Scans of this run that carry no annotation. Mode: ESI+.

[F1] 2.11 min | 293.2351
103.004/10 | 142.126/12 | 146.122/12 | 153.197/10 | 160.133/100 | 191.142/10 | 193.084/17 | 214.012/11 | 271.187/11 | 273.218/28 | 275.118/11 | 287.140/10 | 291.158/11 | 291.194/23

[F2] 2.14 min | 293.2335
116.107/10 | 134.977/12 | 140.110/8 | 142.118/11 | 160.133/100 | 173.071/9 | 193.959/8 | 217.115/11 | 226.978/8 | 234.963/8 | 253.148/9 | 273.218/30 | 291.120/9 | 291.193/18

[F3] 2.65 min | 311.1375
135.065/12 | 163.072/89 | 187.070/8 | 191.107/10 | 207.063/9 | 209.079/100 | 214.992/9 | 235.090/7 | 247.086/12 | 275.124/8 | 293.135/23 | 296.173/8 | 309.130/44 | 309.204/9

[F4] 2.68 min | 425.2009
96.996/33 | 163.074/38 | 175.069/33 | 188.098/34 | 193.083/78 | 219.099/36 | 221.117/63 | 241.140/32 | 259.131/47 | 291.117/37 | 293.135/71 | 392.211/32 | 422.181/42 | 423.199/100

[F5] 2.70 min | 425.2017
169.085/22 | 175.108/21 | 193.085/71 | 222.123/33 | 231.101/21 | 245.117/22 | 267.122/21 | 277.142/20 | 293.135/100 | 323.125/21 | 391.212/20 | 407.208/26 | 422.184/24 | 423.196/87

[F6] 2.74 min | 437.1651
111.078/45 | 148.048/43 | 177.100/46 | 191.068/100 | 193.082/88 | 209.079/65 | 219.075/44 | 257.114/46 | 309.135/54 | 324.167/49 | 341.139/66 | 403.169/50 | 435.150/46 | 435.223/44

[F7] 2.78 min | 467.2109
175.074/13 | 193.080/23 | 197.119/12 | 209.078/19 | 235.097/28 | 236.099/20 | 237.110/23 | 251.088/12 | 259.128/12 | 275.126/14 | 291.117/14 | 293.133/28 | 335.146/18 | 465.209/100

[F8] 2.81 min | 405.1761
143.086/33 | 147.079/32 | 149.094/41 | 165.095/33 | 174.064/36 | 191.074/33 | 209.078/39 | 215.109/33 | 257.117/52 | 273.110/47 | 277.136/46 | 344.156/37 | 359.184/33 | 403.167/100

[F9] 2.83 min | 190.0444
105.068/10 | 106.062/11 | 131.086/24 | 134.059/31 | 144.044/35 | 144.077/15 | 145.104/10 | 147.117/20 | 161.058/9 | 162.055/100 | 163.063/19 | 172.036/10 | 172.072/9 | 173.093/9

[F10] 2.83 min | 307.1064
131.083/18 | 163.074/100 | 185.134/15 | 205.048/29 | 249.104/18 | 249.141/21 | 281.107/16 | 287.133/21 | 287.162/13 | 289.101/21 | 290.108/18 | 291.120/17 | 305.091/15 | 305.135/53

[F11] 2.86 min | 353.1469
93.069/28 | 121.101/29 | 131.083/33 | 135.079/37 | 163.072/33 | 175.148/43 | 207.138/28 | 235.091/51 | 239.138/30 | 251.086/55 | 263.095/43 | 315.194/39 | 351.139/100 | 351.173/54

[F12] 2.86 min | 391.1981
109.065/35 | 135.080/38 | 149.095/33 | 159.118/34 | 163.112/42 | 177.090/34 | 193.084/100 | 259.129/80 | 275.159/51 | 295.163/38 | 311.161/34 | 329.174/36 | 389.192/62 | 389.247/78

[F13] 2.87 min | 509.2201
121.063/31 | 193.081/28 | 217.083/49 | 221.113/30 | 235.092/75 | 236.101/29 | 237.103/27 | 263.125/26 | 277.104/52 | 291.120/63 | 335.146/100 | 415.205/49 | 449.220/66 | 507.212/72

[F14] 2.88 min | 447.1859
111.076/45 | 135.079/49 | 151.008/45 | 151.074/48 | 163.074/51 | 207.092/47 | 229.089/51 | 233.076/63 | 235.096/57 | 273.112/73 | 275.123/56 | 317.136/63 | 429.188/77 | 445.187/100

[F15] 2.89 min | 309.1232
110.109/13 | 133.103/19 | 135.081/19 | 145.099/24 | 147.079/18 | 149.094/15 | 153.089/13 | 161.096/18 | 275.126/13 | 288.114/14 | 289.145/17 | 291.152/14 | 307.115/40 | 307.151/100

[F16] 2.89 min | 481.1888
185.135/23 | 205.082/24 | 209.080/43 | 235.093/74 | 237.109/32 | 251.085/35 | 251.129/27 | 261.107/26 | 263.124/59 | 290.107/24 | 380.178/26 | 449.216/27 | 479.192/100 | 479.256/48

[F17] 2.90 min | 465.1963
175.072/16 | 193.083/13 | 235.094/100 | 237.108/16 | 248.133/12 | 251.088/13 | 263.124/15 | 273.110/14 | 291.121/33 | 293.135/23 | 309.130/16 | 335.147/41 | 349.164/12 | 463.194/60

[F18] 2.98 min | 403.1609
95.086/43 | 151.076/49 | 157.104/51 | 205.048/50 | 218.097/41 | 257.115/91 | 259.129/100 | 273.109/78 | 274.107/39 | 289.099/45 | 327.159/43 | 359.189/41 | 388.185/41 | 401.155/61

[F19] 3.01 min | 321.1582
97.067/15 | 117.067/21 | 138.095/13 | 162.061/13 | 173.096/21 | 241.162/14 | 247.126/18 | 259.167/14 | 275.125/28 | 277.111/13 | 286.132/15 | 287.163/16 | 319.150/100 | 319.228/20

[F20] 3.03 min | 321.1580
103.074/22 | 129.072/22 | 147.080/23 | 149.091/30 | 156.086/19 | 159.117/20 | 161.124/23 | 165.068/25 | 201.112/33 | 215.143/25 | 229.163/25 | 277.142/59 | 305.131/19 | 319.150/100

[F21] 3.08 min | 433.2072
159.115/6 | 183.118/6 | 235.094/7 | 237.107/5 | 259.131/18 | 261.146/8 | 301.145/7 | 303.156/12 | 305.174/5 | 355.190/6 | 357.204/8 | 415.210/8 | 417.224/6 | 431.223/100

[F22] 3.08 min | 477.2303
171.118/17 | 198.049/17 | 235.092/16 | 259.128/16 | 275.128/20 | 301.141/28 | 317.174/21 | 347.191/37 | 363.177/19 | 417.226/38 | 419.244/29 | 421.251/21 | 461.243/20 | 475.229/100

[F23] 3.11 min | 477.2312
163.112/19 | 235.093/34 | 237.111/17 | 247.093/18 | 275.127/20 | 303.156/37 | 317.172/32 | 399.210/31 | 417.219/47 | 429.190/18 | 431.217/18 | 459.234/18 | 474.217/24 | 475.229/100

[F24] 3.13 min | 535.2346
187.064/48 | 217.086/100 | 229.151/50 | 251.093/63 | 277.104/85 | 319.153/58 | 321.121/53 | 327.166/63 | 361.164/89 | 365.196/55 | 383.183/50 | 475.233/69 | 477.234/51 | 533.231/65

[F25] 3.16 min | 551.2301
171.084/31 | 215.099/32 | 217.082/32 | 217.122/25 | 235.092/100 | 243.139/29 | 257.113/27 | 265.101/29 | 277.105/87 | 290.145/36 | 305.135/40 | 335.139/24 | 492.218/24 | 549.237/52

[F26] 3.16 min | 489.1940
145.100/38 | 195.061/34 | 215.142/34 | 237.113/39 | 251.089/35 | 263.126/33 | 273.104/36 | 275.123/52 | 277.104/56 | 279.117/37 | 317.131/100 | 319.156/54 | 399.172/43 | 415.206/49

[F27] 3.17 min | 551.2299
135.076/38 | 217.082/82 | 231.137/38 | 235.092/58 | 245.114/39 | 251.092/42 | 277.105/100 | 278.110/39 | 279.119/47 | 299.129/38 | 305.139/52 | 335.144/94 | 359.145/65 | 549.232/85

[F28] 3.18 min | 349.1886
111.080/52 | 131.083/49 | 141.055/60 | 145.103/59 | 161.094/51 | 169.101/43 | 179.106/44 | 205.121/81 | 267.174/47 | 311.168/57 | 329.173/71 | 331.190/65 | 347.148/43 | 347.187/100

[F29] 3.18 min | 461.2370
145.061/35 | 157.101/33 | 233.078/46 | 253.075/28 | 289.104/54 | 305.095/33 | 319.156/34 | 325.143/33 | 341.176/34 | 401.229/44 | 402.235/31 | 417.185/30 | 446.220/31 | 459.234/100

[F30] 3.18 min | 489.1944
147.081/35 | 175.075/43 | 211.107/37 | 247.092/36 | 257.114/53 | 263.125/51 | 276.134/36 | 279.118/43 | 303.157/36 | 317.137/43 | 337.157/54 | 415.215/42 | 471.192/37 | 487.205/100

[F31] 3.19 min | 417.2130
132.997/18 | 147.118/16 | 163.074/15 | 173.130/15 | 175.078/15 | 192.104/15 | 221.129/15 | 259.129/16 | 299.194/15 | 303.152/31 | 369.155/18 | 371.182/15 | 414.183/16 | 415.209/100

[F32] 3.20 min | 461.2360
143.084/18 | 159.080/19 | 180.075/19 | 233.075/19 | 245.109/24 | 256.110/19 | 265.104/29 | 289.102/21 | 331.155/23 | 369.158/17 | 401.227/24 | 415.213/18 | 429.197/31 | 459.232/100

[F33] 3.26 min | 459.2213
125.057/36 | 143.085/29 | 151.076/37 | 215.070/40 | 245.112/35 | 253.112/36 | 265.103/100 | 295.170/32 | 341.215/31 | 373.240/46 | 399.216/74 | 401.226/51 | 402.241/44 | 417.185/36

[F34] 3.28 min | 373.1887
105.065/15 | 135.117/21 | 161.097/18 | 171.134/15 | 187.116/19 | 192.092/15 | 197.112/19 | 211.110/17 | 255.175/17 | 279.173/15 | 281.190/17 | 313.183/18 | 315.204/14 | 371.185/100

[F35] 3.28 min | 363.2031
133.100/37 | 157.096/62 | 162.097/36 | 173.131/39 | 175.071/34 | 199.109/60 | 245.150/41 | 259.135/36 | 263.124/81 | 264.128/41 | 265.114/37 | 327.161/64 | 345.174/50 | 361.162/100

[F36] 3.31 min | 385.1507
144.082/50 | 145.099/88 | 167.086/47 | 189.129/72 | 225.162/65 | 257.116/100 | 265.161/69 | 293.139/65 | 307.189/60 | 341.175/57 | 369.162/64 | 383.219/59 | 383.254/97 | 383.336/57

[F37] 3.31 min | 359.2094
99.049/12 | 109.100/27 | 129.069/18 | 159.120/12 | 161.106/12 | 175.071/12 | 179.079/13 | 183.116/16 | 189.087/13 | 199.095/11 | 297.179/12 | 301.139/13 | 339.201/22 | 357.193/100

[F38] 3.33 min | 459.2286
91.053/40 | 197.113/45 | 199.067/26 | 225.070/34 | 265.100/57 | 285.132/35 | 303.115/35 | 319.150/25 | 343.169/60 | 343.237/27 | 399.211/100 | 401.225/26 | 415.207/27 | 457.220/83

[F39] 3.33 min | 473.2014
235.094/26 | 259.129/56 | 277.104/73 | 279.121/100 | 301.141/27 | 303.154/47 | 345.163/19 | 359.182/22 | 413.197/23 | 415.206/23 | 417.227/31 | 431.207/24 | 457.217/25 | 471.197/40

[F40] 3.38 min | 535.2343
236.154/19 | 257.114/19 | 258.111/18 | 271.131/20 | 299.128/20 | 317.139/18 | 319.157/26 | 352.132/21 | 359.145/21 | 361.161/26 | 429.212/28 | 457.217/23 | 475.232/18 | 533.233/100

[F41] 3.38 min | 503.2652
134.097/47 | 145.099/50 | 153.076/54 | 197.116/52 | 221.044/50 | 233.060/84 | 249.142/53 | 255.155/100 | 329.158/97 | 387.192/71 | 417.232/59 | 471.752/54 | 478.193/52 | 500.261/52

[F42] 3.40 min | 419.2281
193.083/13 | 221.112/9 | 275.159/11 | 301.143/11 | 303.152/16 | 341.210/31 | 342.216/16 | 357.201/11 | 359.220/100 | 360.223/25 | 371.184/14 | 401.229/13 | 416.213/14 | 417.225/68

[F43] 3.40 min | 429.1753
145.101/33 | 159.081/32 | 209.066/27 | 215.147/30 | 219.135/32 | 234.121/28 | 243.129/53 | 257.117/100 | 267.171/39 | 301.143/32 | 303.164/46 | 343.174/34 | 365.149/26 | 427.165/40

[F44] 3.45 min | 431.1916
167.091/25 | 173.098/26 | 185.092/32 | 235.093/27 | 236.102/25 | 257.116/34 | 259.133/29 | 263.137/33 | 275.122/27 | 369.166/28 | 385.204/32 | 413.225/36 | 429.185/100 | 429.225/61

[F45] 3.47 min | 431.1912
155.082/31 | 199.099/37 | 249.108/42 | 257.111/50 | 259.090/35 | 264.121/31 | 275.121/33 | 275.160/32 | 277.141/36 | 291.151/35 | 301.140/34 | 373.200/31 | 428.220/35 | 429.186/100

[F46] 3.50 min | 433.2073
161.100/26 | 235.089/27 | 235.130/36 | 236.095/26 | 248.134/29 | 259.133/30 | 275.123/34 | 301.138/43 | 303.158/28 | 319.162/25 | 355.191/26 | 385.203/27 | 431.202/100 | 431.242/60

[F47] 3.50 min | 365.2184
107.044/39 | 143.085/37 | 145.102/39 | 159.119/39 | 168.101/37 | 183.125/39 | 185.137/36 | 201.133/38 | 219.096/38 | 290.070/44 | 305.120/44 | 307.189/39 | 313.182/37 | 363.177/100

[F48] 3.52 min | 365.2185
105.070/61 | 135.073/39 | 147.081/40 | 170.086/39 | 171.102/38 | 175.098/43 | 179.103/42 | 200.133/38 | 232.146/40 | 301.191/40 | 345.178/53 | 347.185/53 | 363.173/62 | 363.219/100

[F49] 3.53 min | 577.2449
217.080/76 | 237.152/69 | 279.120/72 | 291.146/79 | 299.129/87 | 361.161/100 | 391.184/71 | 394.114/74 | 480.182/69 | 499.248/73 | 560.347/68 | 574.223/79 | 574.275/97 | 575.248/78

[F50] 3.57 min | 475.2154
233.077/23 | 235.092/29 | 251.092/15 | 301.143/42 | 303.152/33 | 347.149/19 | 347.174/15 | 397.196/22 | 399.215/18 | 415.212/23 | 431.202/19 | 455.237/20 | 459.234/20 | 473.214/100

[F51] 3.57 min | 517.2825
173.092/28 | 197.116/36 | 255.152/29 | 277.102/29 | 326.213/24 | 343.175/100 | 344.181/62 | 357.177/23 | 367.164/30 | 401.218/41 | 459.234/32 | 461.244/25 | 475.232/41 | 515.233/32

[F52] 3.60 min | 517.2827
159.078/21 | 197.115/29 | 241.125/21 | 255.156/89 | 276.128/23 | 277.102/30 | 285.138/64 | 303.149/33 | 343.172/100 | 397.228/21 | 401.214/55 | 459.237/32 | 461.252/35 | 515.244/41

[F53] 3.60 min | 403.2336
145.103/23 | 184.118/23 | 235.133/23 | 249.104/23 | 249.155/25 | 317.171/28 | 341.171/35 | 343.224/31 | 357.205/43 | 359.191/23 | 359.233/24 | 387.301/23 | 401.185/31 | 401.229/100

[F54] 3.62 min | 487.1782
136.042/40 | 172.080/40 | 181.105/40 | 259.128/65 | 289.972/43 | 335.163/40 | 351.113/42 | 355.182/55 | 370.692/39 | 385.160/100 | 407.047/42 | 429.189/44 | 443.203/62 | 444.225/80

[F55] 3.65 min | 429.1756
175.072/25 | 181.122/24 | 189.088/25 | 215.143/27 | 243.095/29 | 257.113/36 | 277.108/33 | 301.141/57 | 317.140/38 | 325.179/30 | 349.169/23 | 373.201/28 | 385.202/45 | 427.215/100

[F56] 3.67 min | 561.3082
131.086/35 | 197.112/57 | 216.134/29 | 251.103/27 | 256.159/44 | 313.200/64 | 329.155/81 | 360.151/27 | 387.200/100 | 403.178/28 | 445.237/34 | 518.202/28 | 559.264/77 | 559.305/55

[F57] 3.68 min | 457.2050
115.059/6 | 150.065/5 | 213.090/5 | 239.162/100 | 240.167/23 | 274.142/5 | 289.177/5 | 298.181/5 | 303.162/6 | 344.194/5 | 362.175/5 | 396.144/5 | 397.201/6 | 455.236/11

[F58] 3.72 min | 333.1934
99.048/71 | 135.086/45 | 155.087/49 | 161.134/49 | 173.132/72 | 221.153/100 | 229.124/49 | 235.166/58 | 279.173/52 | 289.210/46 | 297.184/58 | 331.145/55 | 331.185/90 | 331.227/67

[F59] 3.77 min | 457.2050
107.046/4 | 144.087/4 | 145.102/4 | 239.161/100 | 240.164/18 | 241.051/4 | 241.165/4 | 373.156/4 | 385.235/4 | 391.235/4 | 391.242/4 | 397.199/7 | 436.212/4 | 455.227/4

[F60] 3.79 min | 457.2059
135.113/10 | 165.088/9 | 173.052/10 | 233.111/9 | 236.105/10 | 239.161/100 | 240.166/18 | 301.130/12 | 313.186/12 | 397.195/30 | 419.246/13 | 441.243/13 | 455.208/23 | 455.322/16

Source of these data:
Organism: Cyanobacteria
Mass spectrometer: maXis
Preparation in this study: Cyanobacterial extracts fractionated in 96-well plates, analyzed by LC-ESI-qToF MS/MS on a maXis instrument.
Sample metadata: method: LC-ESI-qToF MS/MS, maXis
Project: Cyanobacteria
Repository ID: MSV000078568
